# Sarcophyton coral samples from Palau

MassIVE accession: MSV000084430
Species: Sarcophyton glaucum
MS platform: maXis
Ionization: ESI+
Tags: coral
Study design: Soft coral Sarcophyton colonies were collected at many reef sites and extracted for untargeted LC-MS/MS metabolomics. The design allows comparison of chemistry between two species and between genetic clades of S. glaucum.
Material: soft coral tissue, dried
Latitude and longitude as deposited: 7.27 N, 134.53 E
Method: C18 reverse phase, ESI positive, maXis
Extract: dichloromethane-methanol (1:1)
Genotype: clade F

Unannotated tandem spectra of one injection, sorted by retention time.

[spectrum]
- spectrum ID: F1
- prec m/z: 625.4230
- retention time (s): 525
339.1837 ... 124
393.9641 ... 31
477.9859 ... 55
487.3725 ... 41
540.0048 ... 139
558.0143 ... 44
622.0288 ... 999
623.0321 ... 246
623.4083 ... 82
625.4232 ... 372

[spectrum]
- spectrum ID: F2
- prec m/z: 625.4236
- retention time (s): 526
339.1840 ... 162
340.1868 ... 31
393.9645 ... 33
475.9909 ... 32
477.9850 ... 46
540.0049 ... 127
558.0150 ... 45
622.0292 ... 999
623.0323 ... 225
623.4128 ... 73
625.4227 ... 382

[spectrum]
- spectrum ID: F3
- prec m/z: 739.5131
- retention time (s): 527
184.0517 ... 408
263.1466 ... 999
264.1515 ... 106
361.2653 ... 198
450.2643 ... 136
465.2584 ... 176
483.2695 ... 264
537.3536 ... 566
538.3552 ... 193
613.5551 ... 178
721.5025 ... 393
722.5073 ... 202
736.5017 ... 205
737.5021 ... 434

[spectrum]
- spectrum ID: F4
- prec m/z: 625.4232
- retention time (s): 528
339.1838 ... 187
340.1875 ... 43
393.9624 ... 31
477.9858 ... 55
540.0038 ... 122
558.0148 ... 45
622.0291 ... 999
623.0323 ... 211
623.4107 ... 59
625.4220 ... 349

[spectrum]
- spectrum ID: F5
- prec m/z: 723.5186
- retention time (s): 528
137.0327 ... 30
175.0533 ... 15
184.0523 ... 76
313.2634 ... 18
393.2698 ... 14
451.2778 ... 56
464.2380 ... 22
465.2538 ... 17
467.2728 ... 179
468.2763 ... 51
585.5230 ... 24
720.4889 ... 60
721.5016 ... 74
723.5193 ... 999

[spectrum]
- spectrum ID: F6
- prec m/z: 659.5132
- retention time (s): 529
262.2383 ... 777
263.2417 ... 166
296.2460 ... 180
355.1780 ... 96
357.1938 ... 99
486.4633 ... 79
516.4753 ... 899
517.4787 ... 289
518.4822 ... 74
534.4858 ... 999
535.4908 ... 349
536.4941 ... 111
656.4352 ... 104
657.4481 ... 272

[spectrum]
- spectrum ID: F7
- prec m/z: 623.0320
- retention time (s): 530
319.2146 ... 62
331.9435 ... 74
339.1823 ... 209
393.9633 ... 147
413.9706 ... 100
415.9659 ... 75
455.9814 ... 117
475.9898 ... 139
477.9863 ... 275
540.0041 ... 693
541.0081 ... 84
558.0157 ... 257
621.4117 ... 86
623.0322 ... 999

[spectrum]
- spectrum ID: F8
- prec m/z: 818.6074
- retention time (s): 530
86.0628 ... 75
146.9566 ... 236
184.0526 ... 331
210.0692 ... 50
613.5576 ... 135
614.5597 ... 65
635.5385 ... 264
636.5446 ... 145
637.5425 ... 66
759.5320 ... 999
760.5347 ... 488
761.5380 ... 140
815.5500 ... 76
818.6059 ... 677

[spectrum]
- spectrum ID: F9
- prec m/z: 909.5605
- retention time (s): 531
104.0760 ... 67
132.0747 ... 29
184.0516 ... 11
313.2625 ... 10
314.2682 ... 8
625.4222 ... 8
653.3138 ... 30
654.3126 ... 11
659.3627 ... 61
660.3671 ... 25
747.5063 ... 12
906.6464 ... 10
907.5934 ... 12
909.5593 ... 999

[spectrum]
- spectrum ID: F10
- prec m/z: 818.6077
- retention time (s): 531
86.0627 ... 55
146.9565 ... 237
184.0524 ... 266
210.0718 ... 49
613.5565 ... 149
614.5594 ... 62
635.5367 ... 294
636.5427 ... 133
637.5454 ... 56
759.5324 ... 999
760.5369 ... 429
761.5407 ... 106
815.5451 ... 49
818.6060 ... 669

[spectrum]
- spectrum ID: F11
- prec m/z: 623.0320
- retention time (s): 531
331.9429 ... 78
339.1845 ... 295
351.9500 ... 67
393.9635 ... 166
413.9706 ... 94
415.9671 ... 100
455.9843 ... 160
475.9903 ... 205
477.9856 ... 239
540.0043 ... 743
541.0071 ... 102
558.0145 ... 283
621.4134 ... 103
623.0321 ... 999

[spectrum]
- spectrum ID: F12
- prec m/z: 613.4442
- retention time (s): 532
84.9950 ... 156
151.1230 ... 79
295.1779 ... 103
325.2035 ... 59
355.1785 ... 110
357.1953 ... 170
359.2096 ... 160
361.2251 ... 69
553.4202 ... 126
610.4291 ... 88
610.5049 ... 999
611.4314 ... 420
611.5074 ... 519
613.4457 ... 776

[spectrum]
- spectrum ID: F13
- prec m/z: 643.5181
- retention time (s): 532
262.2388 ... 605
263.2417 ... 135
280.2507 ... 224
281.2543 ... 42
334.3001 ... 40
387.2071 ... 50
500.4794 ... 936
501.4825 ... 374
502.4869 ... 65
518.4902 ... 999
519.4940 ... 380
520.4979 ... 79
625.5067 ... 45
640.5151 ... 39

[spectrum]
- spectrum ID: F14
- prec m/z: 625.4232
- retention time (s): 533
339.1831 ... 70
477.9847 ... 50
540.0042 ... 125
558.0131 ... 37
622.0289 ... 999
623.0306 ... 239
623.4075 ... 53
625.4231 ... 533

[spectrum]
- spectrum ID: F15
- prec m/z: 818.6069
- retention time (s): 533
86.0632 ... 56
146.9562 ... 263
184.0521 ... 293
517.2731 ... 158
543.2927 ... 71
613.5583 ... 163
614.5571 ... 85
635.5367 ... 303
636.5402 ... 165
759.5343 ... 999
760.5354 ... 467
761.5389 ... 118
815.5524 ... 67
818.6073 ... 685

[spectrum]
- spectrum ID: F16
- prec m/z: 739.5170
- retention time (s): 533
182.0356 ... 37
184.0526 ... 211
361.2640 ... 64
481.2556 ... 40
483.2682 ... 513
484.2730 ... 131
587.4650 ... 62
588.4688 ... 34
613.5544 ... 90
614.5562 ... 45
679.4692 ... 64
736.5020 ... 48
737.5002 ... 254
739.5142 ... 999

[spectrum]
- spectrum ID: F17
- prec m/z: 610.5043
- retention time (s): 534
84.9946 ... 110
95.0532 ... 53
109.0710 ... 30
144.0764 ... 39
151.1241 ... 82
175.1262 ... 62
193.1383 ... 62
239.2205 ... 37
257.2330 ... 33
295.1786 ... 170
296.1811 ... 36
355.1789 ... 110
357.1951 ... 50
610.5041 ... 999

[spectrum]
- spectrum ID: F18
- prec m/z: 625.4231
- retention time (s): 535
262.2386 ... 137
339.1832 ... 43
455.9821 ... 34
475.9894 ... 33
477.9874 ... 48
500.4798 ... 45
540.0050 ... 127
558.0155 ... 45
622.0291 ... 999
622.5045 ... 82
623.0308 ... 248
623.4160 ... 32
623.5072 ... 46
625.4229 ... 215

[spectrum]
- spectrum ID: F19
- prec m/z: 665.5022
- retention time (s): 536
129.9757 ... 142
147.9886 ... 896
300.2791 ... 143
359.2110 ... 254
381.1955 ... 260
538.5171 ... 528
539.5208 ... 207
540.4728 ... 805
541.4767 ... 322
558.4847 ... 917
559.4877 ... 422
607.4113 ... 133
663.4610 ... 218
665.4993 ... 999

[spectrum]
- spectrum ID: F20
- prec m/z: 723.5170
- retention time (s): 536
175.0526 ... 15
184.0515 ... 76
185.0866 ... 12
262.2395 ... 11
467.2723 ... 156
468.2753 ... 53
500.4804 ... 13
518.4919 ... 21
658.5362 ... 13
720.5043 ... 26
720.5729 ... 12
721.5035 ... 95
721.5829 ... 16
723.5171 ... 999

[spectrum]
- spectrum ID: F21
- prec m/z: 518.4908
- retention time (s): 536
95.0526 ... 88
97.0691 ... 57
109.0712 ... 54
119.0571 ... 57
133.0738 ... 68
256.2484 ... 60
262.2385 ... 215
280.2502 ... 545
281.2543 ... 96
334.2996 ... 74
500.4792 ... 999
501.4814 ... 429
502.4865 ... 78
518.4900 ... 410

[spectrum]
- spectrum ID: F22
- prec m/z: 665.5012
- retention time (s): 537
129.9749 ... 152
147.9882 ... 806
300.2783 ... 101
321.1711 ... 94
381.1956 ... 238
538.5175 ... 548
539.5188 ... 222
540.4724 ... 818
541.4772 ... 321
558.4834 ... 978
559.4883 ... 340
607.4130 ... 148
663.4626 ... 76
665.4976 ... 999

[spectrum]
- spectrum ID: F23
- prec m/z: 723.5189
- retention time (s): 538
184.0523 ... 123
465.2604 ... 16
467.2711 ... 107
468.2733 ... 29
518.4912 ... 18
658.5383 ... 74
659.5449 ... 26
660.5170 ... 18
661.5171 ... 29
720.4843 ... 37
720.5786 ... 18
721.5024 ... 156
721.5818 ... 25
723.5189 ... 999

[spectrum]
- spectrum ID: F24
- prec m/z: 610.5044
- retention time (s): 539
84.9942 ... 119
95.0534 ... 46
109.0710 ... 46
144.0765 ... 37
151.1240 ... 71
165.1404 ... 39
175.1250 ... 41
193.1391 ... 134
257.2320 ... 43
295.1781 ... 398
296.1816 ... 83
355.1779 ... 31
357.1935 ... 37
610.5044 ... 999

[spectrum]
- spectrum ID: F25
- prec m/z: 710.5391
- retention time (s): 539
184.0520 ... 88
262.2391 ... 282
346.2650 ... 66
355.1775 ... 49
390.2904 ... 234
391.2955 ... 77
454.2904 ... 240
455.2962 ... 89
516.4732 ... 62
534.4850 ... 52
646.5388 ... 215
647.5406 ... 116
708.5192 ... 67
710.5385 ... 999

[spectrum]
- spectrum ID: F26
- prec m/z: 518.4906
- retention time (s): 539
81.0350 ... 41
95.0522 ... 43
119.0570 ... 72
133.0743 ... 87
256.2475 ... 68
262.2394 ... 254
263.2390 ... 42
280.2492 ... 407
281.2548 ... 91
334.2994 ... 72
500.4793 ... 999
501.4829 ... 428
502.4843 ... 56
518.4916 ... 425

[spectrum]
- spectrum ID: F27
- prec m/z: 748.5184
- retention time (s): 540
184.0523 ... 143
430.2876 ... 53
431.2898 ... 15
446.2827 ... 39
447.2862 ... 13
472.3711 ... 30
624.4971 ... 100
625.5023 ... 43
684.5183 ... 328
685.5221 ... 152
686.5277 ... 32
688.4949 ... 46
689.5019 ... 24
748.5181 ... 999

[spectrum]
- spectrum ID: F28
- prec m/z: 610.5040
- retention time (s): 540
84.9944 ... 131
95.0531 ... 64
109.0717 ... 51
144.0772 ... 38
151.1235 ... 53
165.1404 ... 47
175.1259 ... 39
193.1381 ... 153
239.2221 ... 44
257.2330 ... 49
295.1779 ... 451
296.1810 ... 72
357.1953 ... 42
610.5033 ... 999

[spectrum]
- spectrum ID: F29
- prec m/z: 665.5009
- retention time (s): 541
129.9756 ... 132
137.0332 ... 349
147.9884 ... 794
300.2783 ... 140
381.1961 ... 263
411.2818 ... 109
538.5170 ... 520
539.5195 ... 198
540.4728 ... 782
541.4766 ... 279
558.4836 ... 877
559.4869 ... 369
607.4117 ... 159
665.4994 ... 999

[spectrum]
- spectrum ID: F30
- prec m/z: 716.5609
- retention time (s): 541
184.0523 ... 416
245.2103 ... 48
250.2381 ... 89
262.2384 ... 999
263.2419 ... 220
272.2450 ... 72
280.2499 ... 115
504.4746 ... 51
516.4745 ... 234
517.4785 ... 94
518.4888 ... 66
534.4860 ... 162
535.4886 ... 59
696.5417 ... 73

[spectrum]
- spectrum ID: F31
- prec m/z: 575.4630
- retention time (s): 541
135.0896 ... 6
147.0923 ... 9
157.0751 ... 7
289.1653 ... 39
317.1972 ... 17
319.2135 ... 117
320.2176 ... 25
323.1855 ... 6
325.2031 ... 15
430.4025 ... 6
572.4298 ... 10
573.4002 ... 33
573.4460 ... 66
575.4631 ... 999

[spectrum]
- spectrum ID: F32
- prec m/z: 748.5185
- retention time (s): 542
184.0520 ... 227
430.2871 ... 61
431.2891 ... 18
446.2829 ... 51
447.2857 ... 16
472.3721 ... 44
624.4981 ... 110
625.4987 ... 48
684.5193 ... 360
685.5220 ... 181
686.5268 ... 44
688.4955 ... 52
689.4995 ... 24
748.5185 ... 999

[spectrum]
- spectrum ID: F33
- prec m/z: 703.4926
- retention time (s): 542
137.0331 ... 12
337.1681 ... 43
397.1913 ... 68
398.1942 ... 19
400.3353 ... 16
448.2474 ... 11
449.2603 ... 12
451.2771 ... 290
452.2801 ... 91
453.2847 ... 17
640.4904 ... 14
641.4219 ... 10
701.4478 ... 73
703.4921 ... 999

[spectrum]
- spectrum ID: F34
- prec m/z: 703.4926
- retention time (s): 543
337.1669 ... 83
397.1910 ... 230
398.1959 ... 54
399.2049 ... 68
400.3366 ... 29
448.2435 ... 47
449.2614 ... 152
450.2657 ... 53
451.2768 ... 282
452.2808 ... 103
640.4937 ... 45
700.4980 ... 52
701.4760 ... 759
703.4915 ... 999

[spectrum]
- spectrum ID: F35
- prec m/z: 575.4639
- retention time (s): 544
95.0536 ... 15
121.0737 ... 14
145.0767 ... 15
185.1104 ... 15
289.1640 ... 65
291.1825 ... 15
317.1990 ... 20
319.2133 ... 254
320.2172 ... 60
325.2027 ... 42
572.4328 ... 19
573.3953 ... 74
573.4424 ... 107
575.4623 ... 999

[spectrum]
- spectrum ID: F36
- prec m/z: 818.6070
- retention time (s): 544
86.0631 ... 73
104.0766 ... 72
146.9567 ... 269
184.0518 ... 329
613.5552 ... 163
635.5359 ... 294
636.5395 ... 117
759.5322 ... 999
760.5363 ... 572
761.5399 ... 136
798.5912 ... 144
799.5959 ... 60
816.6025 ... 300
818.6059 ... 770

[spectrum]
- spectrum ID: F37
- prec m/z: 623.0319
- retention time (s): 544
262.2383 ... 135
339.1832 ... 121
355.1789 ... 114
369.1956 ... 210
393.9634 ... 157
413.9691 ... 100
415.9664 ... 102
455.9820 ... 137
475.9900 ... 171
477.9848 ... 280
540.0046 ... 764
558.0171 ... 197
621.4116 ... 115
623.0326 ... 999

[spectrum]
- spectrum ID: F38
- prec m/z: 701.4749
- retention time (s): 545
337.1697 ... 65
339.1818 ... 64
353.2014 ... 81
377.2025 ... 62
397.1900 ... 232
398.1963 ... 66
399.2063 ... 108
449.2605 ... 221
450.2632 ... 66
451.2759 ... 62
629.4182 ... 64
699.4565 ... 65
699.5253 ... 46
701.4758 ... 999

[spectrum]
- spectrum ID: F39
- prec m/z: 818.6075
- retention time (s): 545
86.0627 ... 49
104.0760 ... 68
146.9571 ... 253
184.0527 ... 292
613.5563 ... 150
635.5365 ... 314
636.5403 ... 157
759.5321 ... 999
760.5378 ... 437
761.5421 ... 130
798.5906 ... 136
799.5910 ... 73
816.6018 ... 298
818.6060 ... 741

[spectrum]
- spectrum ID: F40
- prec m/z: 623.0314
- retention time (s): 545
207.1547 ... 108
262.2382 ... 116
331.9428 ... 94
355.1783 ... 231
369.1961 ... 147
393.9640 ... 212
413.9717 ... 86
455.9832 ... 134
475.9902 ... 164
477.9863 ... 292
540.0037 ... 806
541.0083 ... 89
558.0168 ... 222
623.0316 ... 999

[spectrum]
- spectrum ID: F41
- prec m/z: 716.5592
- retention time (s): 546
184.0524 ... 999
185.0551 ... 63
262.2391 ... 193
263.2443 ... 42
325.2634 ... 52
516.4752 ... 41
716.5599 ... 72

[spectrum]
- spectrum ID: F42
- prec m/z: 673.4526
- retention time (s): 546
350.2945 ... 40
357.1953 ... 47
369.1960 ... 999
370.1984 ... 266
417.2177 ... 49
528.5122 ... 49
530.4916 ... 66
548.5021 ... 86
613.4432 ... 42
615.4590 ... 128
616.4633 ... 50
670.4495 ... 111
671.4493 ... 340
673.4511 ... 445

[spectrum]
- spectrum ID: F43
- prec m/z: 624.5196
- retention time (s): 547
393.9650 ... 31
475.9892 ... 33
477.9852 ... 53
540.0052 ... 133
558.0148 ... 46
622.0287 ... 999
622.5042 ... 37
624.5199 ... 242

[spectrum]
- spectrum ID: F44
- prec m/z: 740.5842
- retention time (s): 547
184.0520 ... 190
243.1955 ... 133
260.2229 ... 321
261.2245 ... 69
278.2344 ... 72
280.2502 ... 185
376.3123 ... 106
394.3231 ... 85
522.4651 ... 125
540.4760 ... 125
558.4862 ... 159
737.5014 ... 150
738.5117 ... 102
740.5857 ... 999

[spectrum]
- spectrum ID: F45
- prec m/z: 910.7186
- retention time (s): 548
104.0760 ... 110
132.0752 ... 45
178.0855 ... 13
184.0532 ... 18
591.2524 ... 20
611.4299 ... 21
892.6240 ... 39
893.6504 ... 15
907.6072 ... 21
907.6673 ... 14
908.6112 ... 14
908.6904 ... 16
908.7989 ... 13
910.7189 ... 999

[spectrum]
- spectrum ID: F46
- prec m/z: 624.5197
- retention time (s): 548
84.9945 ... 33
165.1409 ... 48
207.1553 ... 51
369.1956 ... 35
475.9902 ... 32
477.9854 ... 49
540.0046 ... 135
558.0156 ... 48
622.0286 ... 999
622.5055 ... 35
624.5200 ... 422

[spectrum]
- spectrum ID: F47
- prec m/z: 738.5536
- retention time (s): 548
243.1947 ... 333
260.2226 ... 999
261.2258 ... 182
278.2337 ... 270
280.2498 ... 671
376.3124 ... 307
394.3238 ... 218
510.4637 ... 208
522.4634 ... 262
540.4747 ... 324
541.4769 ... 181
558.4871 ... 397
559.4902 ... 201
735.4968 ... 152

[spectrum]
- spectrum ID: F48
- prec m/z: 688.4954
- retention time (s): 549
350.2956 ... 35
374.2959 ... 147
375.2998 ... 35
438.2965 ... 335
439.2998 ... 83
569.4512 ... 34
624.4963 ... 284
625.5005 ... 129
626.5035 ... 29
629.4753 ... 129
630.4802 ... 54
685.4467 ... 45
686.4636 ... 30
688.4956 ... 999

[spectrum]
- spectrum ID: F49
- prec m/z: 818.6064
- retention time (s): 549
104.0760 ... 82
146.9576 ... 348
184.0524 ... 494
613.5567 ... 203
614.5615 ... 89
635.5366 ... 314
636.5425 ... 155
759.5330 ... 999
760.5350 ... 610
761.5389 ... 163
798.5912 ... 152
799.5936 ... 60
816.6050 ... 340
818.6060 ... 802

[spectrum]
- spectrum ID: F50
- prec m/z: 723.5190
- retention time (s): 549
137.0336 ... 28
175.0538 ... 18
184.0527 ... 269
201.1447 ... 21
465.2597 ... 49
467.2733 ... 106
468.2791 ... 37
470.2816 ... 32
518.4913 ... 22
585.5281 ... 16
720.4918 ... 41
720.5825 ... 26
721.5013 ... 341
723.5190 ... 999

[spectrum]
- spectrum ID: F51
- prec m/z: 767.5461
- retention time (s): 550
184.0521 ... 154
185.0549 ... 7
319.2145 ... 9
339.2780 ... 5
493.2978 ... 5
507.1653 ... 9
509.2867 ... 6
511.2999 ... 116
512.3046 ... 36
513.3110 ... 9
625.5188 ... 13
764.5070 ... 9
765.5300 ... 44
767.5468 ... 999

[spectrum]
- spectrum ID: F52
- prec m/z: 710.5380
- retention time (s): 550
352.3142 ... 20
390.2902 ... 22
392.3068 ... 60
393.3095 ... 16
408.3012 ... 44
416.3120 ... 15
646.5394 ... 375
647.5434 ... 151
648.5469 ... 28
707.1697 ... 14
707.5076 ... 15
708.1714 ... 14
708.5211 ... 14
710.5381 ... 999

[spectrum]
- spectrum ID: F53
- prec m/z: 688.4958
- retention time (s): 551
108.0180 ... 129
350.2962 ... 331
368.3086 ... 458
369.3093 ... 122
374.2955 ... 160
414.2982 ... 166
432.3083 ... 301
433.3118 ... 105
438.2963 ... 335
624.4965 ... 294
625.4984 ... 145
685.4501 ... 160
686.4642 ... 147
688.4950 ... 999

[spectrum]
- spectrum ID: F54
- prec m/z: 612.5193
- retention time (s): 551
84.9943 ... 214
144.0769 ... 56
193.1384 ... 67
195.1544 ... 67
239.2214 ... 47
257.2318 ... 54
267.1447 ... 52
295.1779 ... 173
297.1940 ... 226
298.1968 ... 57
355.1795 ... 85
357.1952 ... 249
610.5042 ... 491
612.5197 ... 999

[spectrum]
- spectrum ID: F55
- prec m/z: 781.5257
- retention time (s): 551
184.0520 ... 135
465.2572 ... 99
466.2625 ... 29
525.2800 ... 403
526.2840 ... 129
527.2870 ... 26
721.5044 ... 33
722.5069 ... 17
779.5089 ... 14
781.5255 ... 999

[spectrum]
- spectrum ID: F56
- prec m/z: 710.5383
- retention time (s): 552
353.1641 ... 13
390.2909 ... 65
391.2945 ... 13
392.3060 ... 31
408.3022 ... 23
454.2920 ... 39
455.2963 ... 15
646.5391 ... 312
647.5426 ... 148
648.5453 ... 32
695.5114 ... 10
708.5189 ... 13
710.5379 ... 999

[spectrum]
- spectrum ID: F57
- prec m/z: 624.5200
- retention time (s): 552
84.9946 ... 44
109.0715 ... 30
165.1405 ... 66
189.1431 ... 42
207.1555 ... 82
369.1970 ... 35
393.9626 ... 35
477.9847 ... 51
540.0038 ... 129
558.0149 ... 37
622.0283 ... 999
624.5198 ... 608

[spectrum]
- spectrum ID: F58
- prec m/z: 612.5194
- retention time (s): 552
84.9946 ... 210
144.0772 ... 49
177.1423 ... 51
193.1386 ... 39
195.1541 ... 67
239.2215 ... 40
257.2333 ... 43
295.1789 ... 96
297.1936 ... 241
298.1965 ... 48
355.1793 ... 82
357.1947 ... 149
610.5034 ... 354
612.5194 ... 999

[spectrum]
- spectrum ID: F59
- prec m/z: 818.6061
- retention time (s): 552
86.0625 ... 77
104.0764 ... 76
146.9565 ... 284
184.0524 ... 474
613.5546 ... 138
614.5573 ... 72
635.5392 ... 293
636.5425 ... 151
759.5328 ... 999
760.5362 ... 544
761.5408 ... 111
798.5901 ... 130
816.6029 ... 370
818.6051 ... 760

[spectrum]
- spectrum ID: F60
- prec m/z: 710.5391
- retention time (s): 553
276.2562 ... 25
291.2532 ... 12
390.2914 ... 119
391.2944 ... 30
392.3054 ... 12
454.2923 ... 84
455.2941 ... 20
575.5004 ... 19
630.5442 ... 13
646.5397 ... 335
647.5425 ... 147
648.5457 ... 34
708.5220 ... 17
710.5386 ... 999

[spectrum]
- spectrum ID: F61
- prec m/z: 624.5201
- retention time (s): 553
84.9946 ... 43
165.1409 ... 75
189.1429 ... 47
207.1558 ... 101
309.1958 ... 40
369.1952 ... 32
477.9870 ... 44
540.0040 ... 112
558.0145 ... 41
622.0287 ... 999
624.5197 ... 713

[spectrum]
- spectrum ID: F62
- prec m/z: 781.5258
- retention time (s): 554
184.0523 ... 196
313.2609 ... 31
428.3663 ... 18
465.2579 ... 76
466.2610 ... 22
525.2803 ... 333
526.2834 ... 106
527.2850 ... 14
721.5007 ... 25
722.5055 ... 17
766.5790 ... 13
778.5336 ... 13
779.5073 ... 28
781.5256 ... 999

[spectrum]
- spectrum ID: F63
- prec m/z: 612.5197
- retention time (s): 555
84.9945 ... 186
144.0765 ... 40
177.1425 ... 63
195.1547 ... 68
257.2332 ... 52
297.1942 ... 240
298.1977 ... 55
311.1862 ... 40
337.1681 ... 64
355.1790 ... 674
356.1829 ... 160
357.1915 ... 43
610.5040 ... 174
612.5191 ... 999

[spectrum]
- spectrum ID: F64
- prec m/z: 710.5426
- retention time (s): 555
259.2268 ... 27
272.2448 ... 30
276.2554 ... 167
277.2601 ... 45
390.2920 ... 147
391.2974 ... 27
454.2912 ... 112
530.4904 ... 26
646.5396 ... 346
647.5425 ... 132
648.5446 ... 31
707.5012 ... 34
708.5230 ... 59
710.5388 ... 999

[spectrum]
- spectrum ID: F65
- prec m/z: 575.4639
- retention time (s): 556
161.1100 ... 7
289.1667 ... 7
301.2041 ... 8
317.1975 ... 19
319.2141 ... 147
320.2188 ... 23
323.1885 ... 14
325.2029 ... 56
326.2051 ... 9
327.2170 ... 8
557.4574 ... 10
572.4348 ... 9
573.4451 ... 85
575.4634 ... 999

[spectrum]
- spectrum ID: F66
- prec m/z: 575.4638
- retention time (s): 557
121.0725 ... 18
145.0763 ... 18
149.0718 ... 15
157.0782 ... 15
211.1289 ... 19
317.1988 ... 59
319.2143 ... 141
320.2160 ... 38
325.2040 ... 270
326.2081 ... 58
557.4560 ... 16
572.4305 ... 19
573.4478 ... 304
575.4632 ... 999

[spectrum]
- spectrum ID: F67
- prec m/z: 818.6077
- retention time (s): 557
104.0768 ... 65
146.9563 ... 249
184.0525 ... 371
613.5585 ... 135
614.5604 ... 61
635.5375 ... 340
636.5432 ... 143
759.5336 ... 999
760.5370 ... 515
761.5382 ... 112
798.5945 ... 85
815.5655 ... 62
816.6034 ... 378
818.6069 ... 744

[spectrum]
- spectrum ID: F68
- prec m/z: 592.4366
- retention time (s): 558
177.0911 ... 36
195.0795 ... 25
272.1851 ... 227
273.1874 ... 42
274.2010 ... 58
290.1986 ... 26
336.1869 ... 319
337.1872 ... 67
528.4368 ... 682
529.4404 ... 254
530.4417 ... 51
589.4786 ... 343
590.4827 ... 146
592.4362 ... 999

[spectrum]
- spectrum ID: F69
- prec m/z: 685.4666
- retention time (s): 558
108.0174 ... 93
124.0150 ... 47
350.2967 ... 354
351.2993 ... 46
369.1962 ... 154
370.2006 ... 66
414.2967 ... 151
429.2202 ... 125
432.3105 ... 43
625.4393 ... 68
626.4453 ... 41
682.5934 ... 40
683.4346 ... 69
685.4649 ... 999

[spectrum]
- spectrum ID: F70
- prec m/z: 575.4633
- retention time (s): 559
133.0739 ... 18
145.0766 ... 15
250.2013 ... 23
251.2058 ... 19
293.1966 ... 22
317.1977 ... 47
319.2130 ... 164
320.2150 ... 31
325.2021 ... 89
326.2081 ... 14
516.4382 ... 25
572.4340 ... 23
573.4480 ... 295
575.4626 ... 999

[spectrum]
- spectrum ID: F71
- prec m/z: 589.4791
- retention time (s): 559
177.0908 ... 56
195.0798 ... 44
272.1849 ... 356
273.1869 ... 46
274.2009 ... 88
290.1970 ... 45
331.1784 ... 170
336.1870 ... 457
337.1703 ... 86
457.3967 ... 41
528.4367 ... 999
529.4386 ... 240
587.4283 ... 396
589.4724 ... 207

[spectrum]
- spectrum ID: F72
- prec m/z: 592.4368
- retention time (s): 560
195.0789 ... 99
272.1852 ... 230
274.2001 ... 76
279.1559 ... 78
336.1875 ... 344
337.1693 ... 165
339.1837 ... 107
528.4369 ... 599
529.4378 ... 270
530.4377 ... 55
533.3962 ... 62
589.4453 ... 287
590.4465 ... 118
592.4371 ... 999

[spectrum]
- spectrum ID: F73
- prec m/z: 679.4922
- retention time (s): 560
373.2280 ... 13
419.2350 ... 10
420.2416 ... 15
449.2619 ... 17
451.2778 ... 275
452.2811 ... 80
453.2856 ... 11
543.4340 ... 8
616.4659 ... 16
676.4870 ... 59
677.4797 ... 129
679.4926 ... 999

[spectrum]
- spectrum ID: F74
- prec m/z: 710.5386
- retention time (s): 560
175.0529 ... 46
184.0527 ... 200
388.2743 ... 111
390.2905 ... 206
452.2766 ... 59
454.2919 ... 172
455.2932 ... 56
644.5235 ... 307
645.5284 ... 133
646.5386 ... 310
647.5407 ... 127
707.4915 ... 77
708.5217 ... 753
710.5365 ... 999

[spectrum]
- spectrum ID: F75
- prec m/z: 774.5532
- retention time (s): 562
184.0524 ... 715
185.0552 ... 46
428.3686 ... 30
771.5280 ... 26
772.6259 ... 41
774.5525 ... 999

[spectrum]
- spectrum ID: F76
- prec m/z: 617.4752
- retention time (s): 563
301.2024 ... 29
357.1950 ... 8
358.1987 ... 12
359.2119 ... 11
361.2266 ... 92
362.2304 ... 23
540.0052 ... 16
557.4534 ... 153
558.4562 ... 60
559.4598 ... 11
614.4478 ... 24
614.5262 ... 22
615.4569 ... 32
617.4752 ... 999

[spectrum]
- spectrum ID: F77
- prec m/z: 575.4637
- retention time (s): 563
133.0745 ... 11
145.0756 ... 8
161.1089 ... 9
175.1272 ... 8
317.1970 ... 13
319.2134 ... 251
320.2177 ... 55
572.4386 ... 9
573.4473 ... 50
575.4636 ... 999

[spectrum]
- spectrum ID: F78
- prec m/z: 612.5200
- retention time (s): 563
84.9945 ... 156
144.0768 ... 47
177.1419 ... 58
195.1548 ... 72
257.2334 ... 40
297.1945 ... 245
298.1971 ... 51
355.1788 ... 309
356.1820 ... 70
357.1946 ... 155
361.2266 ... 64
557.4533 ... 121
610.5013 ... 41
612.5195 ... 999

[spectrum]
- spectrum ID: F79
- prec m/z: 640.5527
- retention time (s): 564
243.1951 ... 116
262.2386 ... 678
263.2410 ... 81
280.2512 ... 213
353.1996 ... 311
354.2034 ... 100
385.1918 ... 122
387.2039 ... 87
500.4792 ... 999
501.4815 ... 227
518.4904 ... 902
519.4933 ... 277
637.4345 ... 90
638.4385 ... 83

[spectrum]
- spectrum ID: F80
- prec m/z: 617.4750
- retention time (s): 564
299.1881 ... 10
301.2022 ... 47
359.2104 ... 31
360.2151 ... 9
361.2260 ... 138
362.2296 ... 34
540.0027 ... 26
557.4525 ... 165
558.4572 ... 62
614.4478 ... 21
614.5250 ... 34
615.4555 ... 61
615.5284 ... 9
617.4747 ... 999

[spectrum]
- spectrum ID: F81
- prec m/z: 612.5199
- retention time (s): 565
84.9945 ... 159
177.1425 ... 63
195.1548 ... 69
239.2209 ... 38
297.1938 ... 251
298.1969 ... 54
337.1668 ... 43
355.1794 ... 376
356.1834 ... 75
357.1949 ... 81
359.2114 ... 111
361.2257 ... 48
557.4527 ... 59
612.5196 ... 999

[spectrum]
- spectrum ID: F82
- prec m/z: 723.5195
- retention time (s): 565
184.0525 ... 55
319.2148 ... 13
465.2556 ... 42
466.2593 ... 14
467.2724 ... 119
468.2756 ... 34
469.3089 ... 105
470.3154 ... 27
720.4933 ... 23
720.5793 ... 11
721.5188 ... 346
723.5188 ... 999

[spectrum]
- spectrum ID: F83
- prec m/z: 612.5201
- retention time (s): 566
84.9946 ... 122
177.1427 ... 50
195.1540 ... 60
239.2215 ... 42
257.2327 ... 39
297.1938 ... 235
298.1964 ... 46
299.1868 ... 178
355.1794 ... 123
357.1933 ... 40
359.2107 ... 777
360.2141 ... 131
555.4368 ... 40
612.5197 ... 999

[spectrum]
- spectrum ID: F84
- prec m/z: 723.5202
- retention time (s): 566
184.0527 ... 24
319.2138 ... 28
320.2182 ... 6
465.2556 ... 15
466.2582 ... 7
467.2730 ... 97
468.2779 ... 27
469.3099 ... 44
470.3145 ... 9
721.5197 ... 125
723.5193 ... 999

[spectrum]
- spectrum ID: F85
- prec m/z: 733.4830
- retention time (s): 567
184.0529 ... 64
339.1832 ... 942
340.1871 ... 201
417.2714 ... 77
428.3679 ... 34
467.2749 ... 31
730.5070 ... 29
731.5119 ... 37
733.4830 ... 999

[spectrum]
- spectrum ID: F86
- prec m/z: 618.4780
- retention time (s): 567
299.1859 ... 227
300.1891 ... 50
359.2110 ... 999
360.2141 ... 256
361.2213 ... 54
540.0041 ... 49
555.4362 ... 59
615.4595 ... 762
616.4630 ... 448
618.4756 ... 74

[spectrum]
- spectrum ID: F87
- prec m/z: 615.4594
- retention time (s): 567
84.9944 ... 59
297.1940 ... 83
299.1867 ... 243
300.1897 ... 51
359.2106 ... 999
360.2147 ... 244
361.2206 ... 48
555.4365 ... 60
612.5199 ... 318
613.4453 ... 66
613.5230 ... 173
615.4597 ... 886

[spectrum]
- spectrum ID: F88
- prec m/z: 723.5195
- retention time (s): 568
184.0522 ... 68
311.2455 ... 8
319.2153 ... 28
449.2614 ... 7
465.2570 ... 58
466.2596 ... 23
467.2725 ... 111
468.2744 ... 39
469.3119 ... 34
470.2886 ... 18
720.4955 ... 18
721.4206 ... 8
721.5086 ... 140
723.5199 ... 999

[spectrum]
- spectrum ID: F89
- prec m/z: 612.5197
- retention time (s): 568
84.9946 ... 104
144.0764 ... 33
177.1422 ... 51
195.1544 ... 56
297.1940 ... 183
298.1978 ... 31
299.1867 ... 243
300.1895 ... 32
355.1794 ... 42
359.2110 ... 999
360.2149 ... 147
555.4379 ... 63
609.4349 ... 37
612.5198 ... 775

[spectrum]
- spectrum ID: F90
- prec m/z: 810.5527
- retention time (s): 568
184.0523 ... 51
196.0535 ... 36
415.3120 ... 8
416.3164 ... 7
554.3076 ... 42
555.3108 ... 13
667.6004 ... 8
750.5302 ... 56
751.5338 ... 26
752.5381 ... 8
807.5385 ... 5
808.5591 ... 6
808.6239 ... 6
810.5530 ... 999

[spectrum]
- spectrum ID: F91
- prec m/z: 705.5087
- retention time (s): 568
124.0151 ... 75
137.0333 ... 49
343.2140 ... 40
403.2418 ... 46
449.2616 ... 260
450.2650 ... 102
451.2776 ... 159
452.2810 ... 88
587.4347 ... 49
647.4656 ... 226
648.4672 ... 66
702.4838 ... 93
703.4918 ... 700
705.5062 ... 999
